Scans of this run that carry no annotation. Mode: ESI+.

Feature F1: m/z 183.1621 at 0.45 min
# m/z	Rel. Int.
57.0705	10
59.0518	1
74.0969	100
80.9456	2
88.9032	1
90.9037	8
102.9480	2
105.0336	2
108.9140	7
113.9640	3
116.9664	9
120.0736	1
120.9142	8
126.9242	3
131.9743	2
134.9291	4
138.9238	7
139.9817	1
142.9817	2
146.9738	6
152.9402	9
155.9743	3
159.9454	2
164.9400	2
164.9844	18
170.9510	2
170.9766	3

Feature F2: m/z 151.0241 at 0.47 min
# m/z	Rel. Int.
67.0550	33
77.9445	19
95.0495	26
95.0858	37
103.0238	27
109.0647	23
123.0804	28
133.0341	70
151.0243	100

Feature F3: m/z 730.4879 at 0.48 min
# m/z	Rel. Int.
72.1008	5
74.0970	100
147.1851	13
183.1622	80
185.1590	11
236.1517	5
292.2304	5
303.3214	11
333.3516	5
401.0605	5
401.9691	5
447.2160	5
467.7369	5
479.0364	5
502.0856	5
657.1212	5

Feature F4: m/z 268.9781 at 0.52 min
# m/z	Rel. Int.
91.0576	2
102.8544	1
149.0116	2
163.9375	2
177.0070	2
203.9868	1
224.2634	3
243.9887	1
266.2039	2
268.9773	100

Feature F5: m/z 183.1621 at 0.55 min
# m/z	Rel. Int.
57.0706	8
72.9377	2
74.0970	100
80.9452	2
90.9037	7
90.9483	2
98.9849	1
102.9483	1
108.9140	8
113.9638	3
116.9661	6
120.9140	10
126.9243	5
127.1240	1
134.9293	5
138.9244	6
142.9821	2
144.9969	2
146.9738	6
152.9398	9
155.9747	2
159.9452	2
164.9400	2
164.9843	22
170.9763	3

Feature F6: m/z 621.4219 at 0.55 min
# m/z	Rel. Int.
73.8883	4
74.0969	100
119.9088	4
147.1853	5
183.1620	48
185.1592	12
511.4305	3

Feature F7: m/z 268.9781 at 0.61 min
# m/z	Rel. Int.
70.9668	2
73.0473	2
86.9116	2
91.0569	2
93.9707	2
149.0116	2
195.0169	2
224.2635	3
256.2732	2
258.0832	2
268.9771	100

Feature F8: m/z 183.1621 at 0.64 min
# m/z	Rel. Int.
57.0706	9
72.9377	2
74.0969	100
78.0486	1
80.9455	2
90.9035	6
102.9663	1
105.0341	1
108.9140	7
109.0540	1
113.9638	3
116.9660	8
117.9658	2
120.9140	9
126.9244	5
134.9291	4
138.9240	7
142.9818	2
144.9616	1
144.9965	2
146.9734	4
152.9404	11
155.9741	3
164.9396	2
164.9844	19
170.9763	4
177.9565	2

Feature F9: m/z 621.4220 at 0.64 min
# m/z	Rel. Int.
74.0969	100
135.1326	3
147.1852	8
183.1621	46
185.1590	10
303.3194	4
372.2491	3
410.9966	4
582.0972	4

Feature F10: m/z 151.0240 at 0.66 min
# m/z	Rel. Int.
81.0705	41
95.0857	54
96.0701	30
103.0244	57
104.0981	29
109.0653	34
109.1017	30
133.0341	100
151.0241	93

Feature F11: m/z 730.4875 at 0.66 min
# m/z	Rel. Int.
74.0970	100
147.1855	13
183.1620	88
185.1591	15
205.0564	6
303.3310	14
353.7629	5
629.8801	6

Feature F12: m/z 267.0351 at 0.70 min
# m/z	Rel. Int.
73.0473	88
91.0577	100
95.0781	10
224.2549	15
229.0008	42
240.9471	20
252.9828	28
265.0180	22
267.0316	19

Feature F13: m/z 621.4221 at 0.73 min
# m/z	Rel. Int.
74.0969	100
147.1855	7
172.0300	4
183.1620	54
185.1588	17
335.0440	4
353.4345	4

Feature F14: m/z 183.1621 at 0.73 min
# m/z	Rel. Int.
57.0706	9
72.9375	4
74.0970	100
74.8818	1
80.9453	2
90.9037	9
94.1025	1
97.9692	1
108.9143	6
113.9640	3
116.9661	8
120.9141	8
126.9242	6
132.9589	1
134.9291	5
138.9242	9
139.9819	2
142.9820	2
146.9736	6
152.9398	9
155.9741	4
164.9397	2
164.9845	23
170.9505	2
170.9767	4

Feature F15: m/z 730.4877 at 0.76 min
# m/z	Rel. Int.
74.0970	100
128.0945	6
135.0976	6
147.1856	12
183.1620	92
185.1587	17
303.3345	13
384.3641	6
609.4692	6
616.0781	6
652.6707	7

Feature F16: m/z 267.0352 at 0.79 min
# m/z	Rel. Int.
51.9214	9
61.8913	11
73.0473	100
82.0985	9
91.0578	88
229.0019	36
240.9470	17
246.9610	9
250.9690	13
252.9837	21
265.0211	23
267.0352	25

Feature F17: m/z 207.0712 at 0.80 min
# m/z	Rel. Int.
85.0140	5
103.0244	14
112.0634	1
115.0240	8
121.0342	6
129.0396	3
133.0345	100
147.0506	4
151.0450	36
153.0399	2
156.0506	5
159.0501	47
171.0494	10
175.0449	2
177.0609	25
189.0603	10
191.8461	1
207.0712	76

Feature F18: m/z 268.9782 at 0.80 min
# m/z	Rel. Int.
73.0472	2
91.0576	2
149.0119	6
167.0202	2
177.0068	5
210.0858	2
220.2624	5
238.9517	3
248.1151	2
268.9775	100

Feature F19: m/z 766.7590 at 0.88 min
# m/z	Rel. Int.
106.9509	6
122.9246	100
174.9380	4
190.9117	19
206.8854	7
242.9252	11
258.8676	1
258.8992	31
274.8728	18
326.8869	1
394.8751	1

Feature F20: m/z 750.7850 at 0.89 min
# m/z	Rel. Int.
90.9776	1
106.9509	15
122.9246	100
158.9651	1
174.9377	8
190.9117	14
206.8857	3
216.8572	6
226.9518	1
242.9251	22
258.8677	1
258.8992	34
274.8727	8
303.3260	2
326.8872	1

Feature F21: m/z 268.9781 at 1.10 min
# m/z	Rel. Int.
73.0472	2
91.0576	2
110.0712	3
136.0619	2
209.8015	2
253.9534	2
268.9771	100

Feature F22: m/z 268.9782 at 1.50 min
# m/z	Rel. Int.
70.9551	2
73.0471	2
110.9412	2
136.0611	8
137.0455	3
137.0645	6
140.1170	3
224.2864	4
228.2457	3
236.2338	2
268.9770	100

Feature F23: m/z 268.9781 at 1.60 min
# m/z	Rel. Int.
129.0913	3
136.0613	8
137.0645	6
144.9290	2
223.7411	3
268.9773	100

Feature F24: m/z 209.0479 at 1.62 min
# m/z	Rel. Int.
70.0657	36
123.0230	58
133.0077	17
135.0231	100
151.0745	14
153.0336	26
173.0384	33
203.9379	47

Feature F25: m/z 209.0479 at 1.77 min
# m/z	Rel. Int.
51.9051	4
70.0657	100
73.0470	5
80.0671	5
84.0448	33
123.0235	23
133.0070	7
135.0230	44
150.0909	17
153.0331	13
161.0388	8
173.0385	15
181.0966	45
203.9377	14
207.0304	5

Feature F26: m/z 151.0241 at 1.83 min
# m/z	Rel. Int.
98.9844	81
103.0242	31
107.0862	23
122.9840	49
131.9520	18
133.0348	100
151.0238	92

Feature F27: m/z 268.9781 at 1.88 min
# m/z	Rel. Int.
50.9252	2
94.1083	3
136.0611	6
137.0648	3
177.0063	3
219.9592	3
268.9771	100

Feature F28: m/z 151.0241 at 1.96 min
# m/z	Rel. Int.
94.9202	25
95.0857	27
98.9846	82
122.9843	51
133.0344	100
141.9600	26
148.1199	22
151.0237	88

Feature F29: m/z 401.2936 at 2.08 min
# m/z	Rel. Int.
66.0416	4
74.0970	100
183.1617	13
201.7888	4

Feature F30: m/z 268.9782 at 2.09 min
# m/z	Rel. Int.
136.0616	2
137.0645	3
177.0058	4
235.2045	2
268.9773	100

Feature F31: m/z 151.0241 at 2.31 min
# m/z	Rel. Int.
81.0701	25
85.0213	20
98.9844	72
122.9839	26
133.0340	100
151.0240	69

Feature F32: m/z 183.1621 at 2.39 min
# m/z	Rel. Int.
55.0549	3
57.0705	9
72.0813	28
74.0970	100
80.9453	2
83.0858	1
84.0449	21
90.9036	4
108.9136	2
113.9634	2
116.9656	5
117.9666	2
120.9141	5
126.9246	2
134.9293	3
138.0914	9
138.9245	4
140.9827	2
141.9575	2
142.9811	2
146.9738	4
152.9399	5
155.9747	2
159.9465	2
164.9840	12
170.9770	4

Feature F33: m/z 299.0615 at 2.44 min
# m/z	Rel. Int.
74.9947	3
76.0306	3
134.1700	4
138.8994	4
266.9981	5
281.0519	10
283.0284	17
299.0615	100

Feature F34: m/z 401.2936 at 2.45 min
# m/z	Rel. Int.
74.0970	100
147.1857	3
183.1620	12
198.1658	3
216.8881	22
298.2422	3
303.3196	6

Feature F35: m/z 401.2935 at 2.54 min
# m/z	Rel. Int.
74.0969	100
183.1625	12
215.0723	3
216.8845	24
218.7819	4
303.3143	5

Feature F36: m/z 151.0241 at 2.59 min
# m/z	Rel. Int.
98.9844	52
122.9839	37
133.0343	75
151.0240	100

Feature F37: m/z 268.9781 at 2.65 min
# m/z	Rel. Int.
59.9759	2
62.9594	2
177.0070	4
205.0447	2
214.1701	3
216.8863	19
268.9771	100

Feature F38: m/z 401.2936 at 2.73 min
# m/z	Rel. Int.
72.9147	3
74.0969	100
96.9526	3
183.1621	11
303.3436	4

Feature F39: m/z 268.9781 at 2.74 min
# m/z	Rel. Int.
73.0469	2
149.0125	3
177.0065	3
268.9772	100

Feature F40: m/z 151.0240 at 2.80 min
# m/z	Rel. Int.
81.0703	23
98.9848	60
122.9846	43
133.0346	100
151.0244	73

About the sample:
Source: Escherichia coli
Acquired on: Q Exactive HF
Preparation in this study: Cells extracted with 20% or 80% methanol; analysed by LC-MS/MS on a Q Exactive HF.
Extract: 80% methanol
Genotype: wild type
Strain: BW25113
Study: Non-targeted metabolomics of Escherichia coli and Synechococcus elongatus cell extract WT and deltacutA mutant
